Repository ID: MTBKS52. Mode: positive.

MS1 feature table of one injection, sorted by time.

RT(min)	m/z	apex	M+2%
17.56	583.551	3.8e1	-
17.56	102.133	3.7e1	-
17.56	565.496	3.6e1	-
17.56	603.535	2.8e1	-
17.56	533.447	2.8e1	-
17.56	421.317	1.6e1	-
17.57	576.509	6.1e1	-
17.57	536.487	5.3e1	-
17.57	686.607	4.5e1	-
17.57	605.540	3.5e1	-
17.57	570.552	2.9e1	-
17.57	561.477	2.9e1	-
17.57	496.441	2.8e1	-
17.57	136.025	1.5e1	-
17.58	678.643	3.9e1	-
17.58	186.148	3.6e1	-
17.58	498.468	2.7e1	-
17.58	553.510	2.7e1	-
17.58	512.474	2.6e1	-
17.58	625.597	2.5e1	-
17.58	675.610	2.3e1	-
17.58	700.609	2.3e1	-
17.58	518.438	1.8e1	-
17.59	781.129	7.0e1	58
17.59	648.604	5.3e1	-
17.59	413.247	3.4e1	-
17.59	651.612	2.9e1	-
17.59	508.449	2.6e1	-
17.59	572.483	2.3e1	-
17.59	257.124	1.8e1	-
17.59	509.438	1.5e1	-
17.60	662.610	6.3e1	-
17.60	471.079	6.1e1	-
17.60	1021.564	5.1e1	-
17.60	692.644	3.4e1	-
17.60	688.614	3.1e1	-
17.60	326.869	2.7e1	-
17.60	304.960	2.5e1	-
17.60	569.547	2.5e1	-
17.61	441.276	5.1e1	-
17.61	229.135	3.3e1	-
17.61	197.976	1.9e1	-
17.61	103.960	7.3e1	-
17.61	959.500	5.3e1	-
17.61	129.990	4.7e1	-
17.61	105.960	4.3e1	-
17.61	562.504	4.1e1	-
17.61	559.458	2.1e1	-
17.61	555.530	1.6e1	-
17.62	634.574	6.5e1	-
17.62	560.481	3.1e1	-
17.62	677.632	2.3e1	-
17.62	1045.703	2.0e1	-
17.62	939.688	1.7e1	-
17.62	471.309	1.5e1	-
17.63	648.593	6.2e1	-
17.63	797.464	4.1e1	-
17.63	563.500	2.9e1	-
17.64	1006.668	3.8e1	-
17.64	621.568	2.7e1	-
17.64	583.567	2.3e1	-
17.64	962.508	2.0e1	-
17.64	612.510	1.5e1	-
17.65	401.915	5.6e1	-
17.66	1074.645	3.3e1	-
17.66	549.474	2.5e1	-
17.66	215.123	2.1e1	-
17.66	473.205	1.9e1	-
17.66	598.787	1.9e1	-
17.67	605.852	5.3e1	-
17.67	809.805	4.9e1	-
17.67	1149.703	4.1e1	-
17.67	611.595	2.4e1	-
17.67	431.888	2.3e1	-
17.67	984.743	1.7e1	-
17.67	227.952	1.5e1	-
17.67	1178.681	5.6e1	-
17.67	610.575	5.4e1	-
17.67	945.752	5.3e1	-
17.67	1022.593	5.0e1	-
17.67	870.711	4.8e1	-
17.67	663.598	3.2e1	-
17.67	653.623	2.7e1	-
17.67	631.553	2.7e1	-
17.67	649.579	2.4e1	-
17.68	650.612	5.7e1	-
17.68	1178.665	5.2e1	-
17.68	1021.558	4.9e1	-
17.68	1221.639	3.6e1	-
17.68	1382.600	3.4e1	-
17.68	588.499	2.8e1	-
17.68	1008.710	1.9e1	-
17.68	507.438	1.4e1	-
17.69	741.814	6.1e1	-
17.69	1110.692	6.0e1	-
17.69	938.687	5.6e1	-
17.69	590.516	5.4e1	-
17.69	1181.612	2.3e1	-
17.69	547.452	2.3e1	-
17.69	839.764	2.2e1	-
17.70	537.878	5.8e1	-
17.70	877.776	5.7e1	-
17.70	540.501	4.4e1	-
17.70	660.591	4.4e1	-
17.70	1006.660	3.8e1	-
17.70	1081.703	3.5e1	-
17.70	960.519	2.9e1	-
17.70	628.543	2.8e1	-
17.70	508.446	2.8e1	-
17.70	553.520	2.7e1	-
17.70	1217.686	2.6e1	-
17.70	510.471	2.4e1	-
17.70	977.696	2.3e1	-
17.70	730.645	2.1e1	-
17.70	1144.672	1.8e1	-
17.70	509.441	1.6e1	-
17.71	646.583	5.3e1	-
17.71	1314.625	4.4e1	-
17.71	672.596	2.9e1	-
17.71	1346.576	2.7e1	-
17.71	663.615	2.6e1	-
17.71	703.802	2.6e1	-
17.71	532.447	2.2e1	-
17.71	657.577	2.0e1	-
17.72	621.405	6.2e1	-
17.72	802.721	5.7e1	-
17.72	524.475	4.1e1	-
17.72	666.751	4.1e1	-
17.72	1022.535	3.5e1	-
17.72	771.799	2.8e1	-
17.72	1278.574	2.6e1	-
17.72	569.532	2.1e1	-
17.72	533.439	2.0e1	-
17.72	916.797	1.7e1	-
17.72	506.444	1.7e1	-
17.73	624.601	5.5e1	-
17.73	630.552	4.9e1	-
17.73	620.564	7.2e1	-
17.73	664.629	4.2e1	-
17.73	1421.652	2.8e1	-
17.73	1222.668	2.4e1	-
17.73	586.498	2.1e1	-
17.73	582.825	1.4e1	-
17.74	469.900	7.4e1	-
17.74	550.494	5.5e1	-
17.74	582.551	5.3e1	-
17.74	690.637	3.5e1	-
17.74	413.238	3.1e1	-
17.74	560.480	2.9e1	-
17.74	304.968	1.6e1	-
17.74	864.728	1.5e1	-
17.74	1385.586	1.4e1	-
17.75	622.580	7.3e1	-
17.75	566.530	6.6e1	-
17.75	610.585	6.4e1	-
17.75	592.534	6.2e1	-
17.75	646.577	6.2e1	-
17.75	568.544	5.2e1	-
17.75	662.611	5.2e1	-
17.75	576.503	4.9e1	-
17.75	638.600	4.1e1	-
17.75	273.161	3.6e1	-
17.75	678.640	3.4e1	-
17.75	909.681	2.6e1	-
17.75	682.562	2.3e1	-
17.75	643.547	2.2e1	-
17.76	618.548	6.2e1	-
17.76	552.511	5.8e1	-
17.76	651.613	3.1e1	-
17.76	547.456	2.4e1	-
17.76	512.489	2.2e1	-
17.76	786.737	1.6e1	-
17.77	590.526	5.5e1	-
17.77	596.566	5.2e1	-
17.77	538.496	4.9e1	-
17.77	534.462	4.8e1	-
17.77	1013.739	3.4e1	-
17.77	822.440	3.1e1	-
17.77	577.511	3.0e1	-
17.77	611.568	3.0e1	-
17.77	688.619	2.9e1	-
17.77	605.531	2.9e1	-
17.77	338.332	2.4e1	-
17.77	506.435	2.0e1	-
17.78	594.552	7.5e1	-
17.78	578.525	6.5e1	-
17.78	632.573	6.4e1	-
17.78	548.477	4.3e1	-
17.78	635.590	4.2e1	-
17.78	652.624	4.0e1	-
17.78	649.607	3.8e1	-
17.78	536.479	5.0e1	-
17.78	616.530	4.4e1	-
17.78	742.672	1.9e1	-
17.78	599.484	1.9e1	-
17.79	636.596	6.4e1	-
17.79	674.606	3.8e1	-
17.80	103.962	7.4e1	-
17.80	637.617	4.2e1	-
17.80	702.629	3.2e1	-
17.81	698.608	3.1e1	-
17.82	102.036	7.1e1	-
17.82	304.883	6.5e1	-
17.82	102.513	6.2e1	-
17.83	124.961	3.2e1	-
17.84	165.985	7.9e1	-
17.84	158.004	6.4e1	-
17.84	375.782	2.4e1	-
17.87	446.690	3.4e1	-
17.87	126.969	3.1e1	-
17.87	180.959	1.6e1	-
17.88	313.798	8.1e1	-
17.88	341.797	7.4e1	-
17.88	253.899	5.6e1	-
17.88	396.719	4.3e1	-
17.88	138.963	1.4e1	-
17.89	254.905	8.2e1	-
17.89	174.955	5.2e1	-
17.89	353.818	4.9e1	-
17.89	458.716	4.2e1	-
17.89	131.934	7.5e1	-
17.89	212.881	3.0e1	-
17.89	214.892	2.0e1	-
17.89	117.938	1.8e1	-
17.90	370.808	3.1e1	-
17.90	130.012	2.8e1	-
17.90	195.988	1.4e1	-
17.91	463.704	1.5e1	-
17.92	151.952	1.5e1	-
17.93	102.018	2.7e1	-
17.93	155.975	2.0e1	-
17.93	127.456	1.4e1	-
17.94	138.994	1.9e1	-
17.94	169.977	7.5e1	-
17.94	171.992	7.5e1	-
17.94	246.856	7.2e1	-
17.94	363.775	4.9e1	-
17.94	117.940	2.5e1	-
17.95	169.982	5.9e1	-
17.95	453.756	5.0e1	-
17.95	110.524	3.3e1	-
17.96	146.976	2.2e1	-
17.96	124.962	1.3e1	-
17.97	159.970	7.9e1	-
17.97	156.971	4.4e1	-
17.97	299.894	4.0e1	-
17.97	201.000	1.4e1	-
17.97	187.954	1.4e1	-
17.99	287.884	6.9e1	-
17.99	184.977	3.7e1	-
17.99	140.963	2.5e1	-
17.99	410.753	2.2e1	-
18.00	112.964	5.5e1	-
18.00	136.465	1.7e1	-
18.00	171.992	5.8e1	-
18.00	127.971	1.8e1	-
18.01	210.923	2.1e1	-
18.01	125.475	2.1e1	-
18.02	193.920	7.5e1	-
18.02	234.939	7.5e1	-
18.02	185.956	2.8e1	-
18.02	134.476	1.6e1	-
18.03	159.967	6.1e1	-
18.03	334.859	6.0e1	-
18.04	338.832	4.1e1	-
18.04	223.907	2.5e1	-
18.04	449.761	1.4e1	-
18.05	112.018	2.4e1	-
18.05	210.919	2.4e1	-
18.05	134.479	1.4e1	-
18.05	114.971	8.3e1	-
18.05	263.856	2.7e1	-
18.05	109.023	1.4e1	-
18.06	309.826	1.4e1	-
18.07	139.967	6.2e1	-
18.07	455.744	2.2e1	-
18.07	236.934	1.9e1	-
18.08	334.852	5.1e1	-
18.08	144.980	3.1e1	-
18.08	385.812	2.8e1	-
18.08	110.526	1.9e1	-
18.08	131.929	1.5e1	-
18.08	183.984	1.4e1	-
18.09	234.946	6.7e1	-
18.09	185.960	2.9e1	-
18.09	100.517	1.7e1	-
18.10	287.879	7.7e1	-
18.10	165.448	3.7e1	-
18.11	415.721	2.1e1	-
18.11	386.803	1.6e1	-
18.11	142.966	7.4e1	-
18.11	158.004	2.0e1	-
18.11	127.460	1.4e1	-
18.12	131.972	2.6e1	-
18.12	169.979	2.5e1	-
18.12	137.972	1.5e1	-
18.12	223.905	1.5e1	-
18.13	262.853	1.9e1	-
18.14	143.958	3.9e1	-
18.15	110.522	1.5e1	-
18.16	159.970	5.1e1	-
18.16	143.962	4.4e1	-
18.16	115.970	4.1e1	-
18.16	363.774	4.1e1	-
18.16	293.832	4.6e1	-
18.16	259.876	3.3e1	-
18.16	140.960	2.4e1	-
18.16	112.022	1.8e1	-
18.16	183.975	1.4e1	-
18.17	293.837	3.5e1	-
18.17	165.452	3.4e1	-
18.19	304.877	2.5e1	-
18.20	157.998	2.2e1	-
18.21	263.854	2.9e1	-
18.21	285.886	1.7e1	-
18.22	156.965	2.3e1	-
18.24	139.968	6.8e1	-
18.24	154.987	6.7e1	-
18.24	114.968	5.9e1	-
18.24	263.860	3.0e1	-
18.25	275.878	2.0e1	-
18.26	145.935	3.4e1	-
18.26	144.939	1.4e1	-
18.27	165.447	1.4e1	-
18.27	100.516	2.1e1	-
18.28	114.972	4.9e1	-
18.30	111.023	2.6e1	-
18.30	117.941	2.6e1	-
18.31	140.959	1.7e1	-
18.31	144.987	1.6e1	-
18.31	276.884	1.5e1	-
18.31	291.852	1.4e1	-
18.32	310.836	2.0e1	-
18.32	131.974	1.7e1	-
18.33	159.968	5.4e1	-
18.37	111.973	3.4e1	-
18.37	117.940	2.8e1	-
18.37	310.839	1.7e1	-
18.39	338.831	2.1e1	-
18.39	137.968	1.7e1	-
18.41	126.969	1.5e1	-
18.42	145.936	4.2e1	-
18.43	145.931	2.9e1	-
18.43	146.943	1.5e1	-
18.44	235.869	1.4e1	-
18.45	287.884	2.2e1	-
18.46	111.021	1.5e1	-
18.48	112.957	1.9e1	-
18.51	146.939	2.2e1	-
18.52	186.956	4.1e1	-
18.52	117.938	3.3e1	-
18.52	107.956	2.2e1	-
18.53	143.964	4.5e1	-
18.55	158.007	1.6e1	-
18.59	159.969	2.3e1	-
18.59	163.946	1.4e1	-
18.59	158.002	1.4e1	-
18.60	100.940	1.5e1	-
18.62	107.955	2.4e1	-
18.63	241.882	2.2e1	-
18.66	100.934	1.6e1	-
18.67	107.959	2.1e1	-
18.68	186.956	3.8e1	-
18.69	143.962	4.5e1	-
18.69	100.940	2.1e1	-
18.70	159.967	2.3e1	-
18.71	408.766	1.5e1	-
18.73	142.963	3.3e1	-
18.73	263.856	2.3e1	-
18.75	193.916	1.9e1	-
18.77	139.970	2.8e1	-
18.77	246.860	2.6e1	-
18.77	100.938	2.2e1	-
18.81	145.931	3.7e1	-
18.81	107.956	2.5e1	-
18.82	130.971	4.9e1	-
18.86	139.967	2.7e1	-
18.86	258.877	2.6e1	-
18.87	146.942	2.6e1	-
18.87	408.767	1.9e1	-
18.89	142.963	3.3e1	-
18.90	117.940	5.3e1	-
18.91	163.944	1.6e1	-
18.98	258.884	2.9e1	-
18.98	263.857	1.5e1	-
19.00	100.941	1.9e1	-
19.01	145.932	3.4e1	-
19.02	154.969	1.6e1	-
19.03	142.967	3.0e1	-
19.03	107.954	2.1e1	-
19.06	241.877	1.4e1	-
19.07	263.854	1.4e1	-
19.08	163.944	1.8e1	-
19.10	146.937	1.8e1	-
19.11	142.968	1.7e1	-
19.13	146.941	2.4e1	-
19.13	163.940	1.8e1	-
19.15	262.845	1.4e1	-
19.15	107.956	3.1e1	-
19.15	100.937	1.5e1	-
19.16	117.940	5.1e1	-
19.16	139.967	2.0e1	-
19.22	145.932	4.3e1	-
19.24	143.959	3.7e1	-
19.24	130.971	3.2e1	-
19.26	262.849	1.8e1	-
19.26	100.939	1.6e1	-
19.30	107.954	2.6e1	-
19.31	163.942	1.8e1	-
19.31	114.973	1.5e1	-
19.38	142.962	2.0e1	-
19.38	139.969	1.7e1	-
19.44	107.954	2.5e1	-
